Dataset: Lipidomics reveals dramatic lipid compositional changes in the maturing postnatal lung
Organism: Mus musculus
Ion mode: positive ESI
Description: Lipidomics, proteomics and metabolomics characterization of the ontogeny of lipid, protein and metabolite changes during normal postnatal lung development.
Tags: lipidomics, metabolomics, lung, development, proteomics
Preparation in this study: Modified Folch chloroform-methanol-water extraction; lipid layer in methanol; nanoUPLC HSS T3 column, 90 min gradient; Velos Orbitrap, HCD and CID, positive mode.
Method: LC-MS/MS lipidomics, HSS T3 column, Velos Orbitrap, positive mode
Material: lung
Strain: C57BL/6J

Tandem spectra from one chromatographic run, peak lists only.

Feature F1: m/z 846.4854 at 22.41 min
183.972 13
210.100 9
660.480 10
661.578 100
705.545 5
828.615 15
829.743 8

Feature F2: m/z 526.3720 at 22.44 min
183.999 29
184.984 13
185.997 8
469.121 20
470.089 100
471.075 3
507.393 4
508.332 43

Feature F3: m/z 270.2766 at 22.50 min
158.141 100
228.162 4
234.199 4
252.128 30
253.226 6

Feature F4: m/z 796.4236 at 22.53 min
183.961 30
484.307 7
530.525 8
535.408 13
575.367 9
593.354 26
611.565 27
655.660 58
659.436 14
660.435 12
693.395 10
698.619 14
715.385 10
736.325 41
737.655 28
760.470 11
768.361 11
777.584 7
778.444 100
779.533 11
787.334 7
796.434 39

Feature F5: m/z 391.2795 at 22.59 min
71.069 8
113.035 31
148.939 92
167.042 22
250.928 36
260.996 18
279.052 100
315.238 3
355.376 5
373.280 10
374.389 4

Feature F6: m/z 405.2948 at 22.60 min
175.051 3
189.086 3
201.080 6
203.070 6
215.066 9
217.126 3
229.080 5
285.162 6
295.188 26
309.187 4
313.167 100
323.145 4
331.215 6
359.242 4
387.225 26

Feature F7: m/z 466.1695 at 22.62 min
95.085 18
111.870 17
162.120 14
162.189 14
181.025 43
184.071 23
240.288 16
293.303 19
312.305 15
386.407 17
411.093 100
425.176 16

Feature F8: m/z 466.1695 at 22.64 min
301.097 3
351.313 5
375.245 3
379.319 8
391.450 4
393.048 10
404.331 5
405.380 6
407.149 17
409.155 3
411.185 6
419.281 5
421.415 18
422.374 3
431.425 4
432.338 4
433.346 7
447.279 10
448.401 26
449.335 97
450.148 100
451.471 4

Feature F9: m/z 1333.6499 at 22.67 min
487.233 71
506.984 33
546.400 37
682.655 31
696.720 23
697.626 31
728.455 37
751.549 16
810.749 31
875.539 44
964.850 47
975.183 9
1000.864 44
1014.877 100
1015.572 57
1049.747 33
1051.745 43
1067.124 31
1185.892 36
1244.796 37
1246.830 68
1269.472 33

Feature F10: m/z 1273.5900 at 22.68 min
469.181 4
525.183 13
581.204 36
637.316 100

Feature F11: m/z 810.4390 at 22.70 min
174.087 21
184.033 100
551.609 4
603.604 8
625.586 62
626.527 5
659.270 8
660.438 6
669.551 7
719.346 4
723.625 4
725.719 4
734.327 4
747.611 9
750.550 17
751.508 41
752.461 4
765.405 14
789.109 6
792.447 33
793.595 20
801.250 8

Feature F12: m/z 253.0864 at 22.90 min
138.052 25
139.055 6
178.106 14
179.199 4
193.088 12
194.992 17
196.104 45
197.177 4
207.125 4
210.130 3
211.072 23
217.171 6
235.180 100
236.099 36

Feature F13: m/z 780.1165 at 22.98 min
184.007 98
392.232 13
525.044 8
587.167 7
589.753 8
597.611 33
626.840 6
639.459 7
655.858 13
690.080 6
697.573 7
717.030 12
719.637 15
720.958 32
721.599 100
722.294 10
737.470 6
743.078 10
761.662 7
762.583 37
763.525 7
768.952 7

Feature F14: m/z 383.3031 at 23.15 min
163.151 9
175.080 6
177.125 6
189.183 4
191.188 4
193.150 5
207.144 4
247.257 17
253.142 7
271.209 11
272.248 5
273.192 30
275.206 4
289.212 26
290.179 23
291.195 89
309.296 8
323.186 6
327.264 3
347.133 6
365.263 100
366.321 6

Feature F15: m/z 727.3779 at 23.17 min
231.150 4
346.364 3
607.616 3
624.509 3
629.557 16
651.331 4
653.275 3
667.419 8
669.248 100
670.271 3
709.408 6

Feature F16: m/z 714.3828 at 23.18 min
181.025 3
184.072 7
283.106 4
283.261 12
313.118 11
369.180 54
557.202 30
613.264 100
669.326 92

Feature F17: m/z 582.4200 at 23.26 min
184.125 6
219.246 6
494.337 3
523.431 6
524.368 19
525.350 100
526.312 12
527.141 59
528.128 8
532.055 4
565.392 46
566.303 8
572.381 4

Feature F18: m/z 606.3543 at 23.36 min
240.027 6
247.250 4
265.275 10
266.105 6
267.230 6
321.888 46
323.194 3
364.315 9
503.251 4
516.190 11
532.437 6
546.323 57
547.276 62
548.473 5
574.668 7
588.258 100
589.432 5

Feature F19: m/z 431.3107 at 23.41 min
175.178 4
201.163 4
215.058 4
241.109 7
243.152 4
255.117 8
269.205 3
283.160 3
297.154 4
309.137 4
311.190 7
318.890 3
321.111 35
339.194 100
349.210 4
357.169 5
370.256 3
371.212 13
372.200 3
413.249 38

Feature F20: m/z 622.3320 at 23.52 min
183.989 13
459.283 3
503.236 12
506.270 15
562.270 100
563.254 25
604.598 3

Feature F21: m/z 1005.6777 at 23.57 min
482.396 60
496.504 5
506.467 5
524.343 100
538.439 4
546.352 4
571.281 4
579.267 3
585.439 6
627.403 10
643.356 5
690.507 6
902.490 4
946.605 6
961.724 3
969.645 3
987.795 5
988.807 7

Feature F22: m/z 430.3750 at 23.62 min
229.070 5
241.198 6
243.151 4
255.163 5
267.281 4
268.239 11
269.251 9
311.199 8
318.943 13
321.102 40
339.181 69
342.049 9
343.082 4
349.260 5
369.306 8
370.251 65
371.240 100
372.133 7
385.206 4
412.334 5
413.328 25
415.241 7

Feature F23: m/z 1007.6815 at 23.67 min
465.243 19
482.289 9
524.415 25
525.356 36
526.329 100
583.602 8
588.340 13
596.592 11
751.561 9
769.705 10
821.545 9
852.474 9
860.773 7
885.526 20
904.516 10
932.703 18
946.561 31
948.697 6
964.931 7
989.797 25
990.773 9
1007.680 18

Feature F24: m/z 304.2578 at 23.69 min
153.190 6
164.122 5
193.037 9
198.874 6
202.212 7
204.190 8
231.929 10
240.196 18
241.227 21
244.131 77
245.029 11
247.232 16
248.235 6
259.179 11
268.187 6
269.070 16
270.184 6
273.946 36
286.358 98
287.220 100
295.011 29
295.779 33

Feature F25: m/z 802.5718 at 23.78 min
184.096 28
490.323 5
516.030 6
525.411 5
546.345 30
547.100 5
617.544 17
619.500 11
620.381 5
661.591 13
662.438 5
678.637 6
679.658 6
721.398 12
731.417 5
742.305 7
743.545 100
744.482 14
770.370 8
771.419 7
784.600 64
785.601 22

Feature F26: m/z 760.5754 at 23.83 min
183.980 100
504.258 88
699.469 25
742.604 3

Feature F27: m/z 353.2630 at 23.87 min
123.098 16
127.034 6
137.138 8
151.171 9
179.073 9
193.240 14
233.278 7
261.265 11
265.191 9
279.112 16
283.223 7
290.105 10
292.215 9
293.120 11
294.122 10
295.228 88
308.247 12
309.288 7
311.209 10
317.262 30
335.305 100
336.275 33

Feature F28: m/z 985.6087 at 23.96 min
443.223 3
461.283 5
504.253 75
505.006 4
566.251 4
627.342 3
863.526 51
881.494 4
924.537 100
942.677 9
967.535 5

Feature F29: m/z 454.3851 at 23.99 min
157.043 5
181.110 5
209.190 4
227.187 3
241.174 9
255.154 16
269.109 23
275.270 10
283.224 18
293.207 27
297.236 24
311.159 21
313.309 5
325.185 20
339.268 16
353.257 6
395.256 100
396.248 15
409.261 6
436.294 26
437.371 8

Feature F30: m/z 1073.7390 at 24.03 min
506.326 14
524.335 89
532.315 14
538.418 7
550.357 100
564.396 8
627.463 31
653.433 28
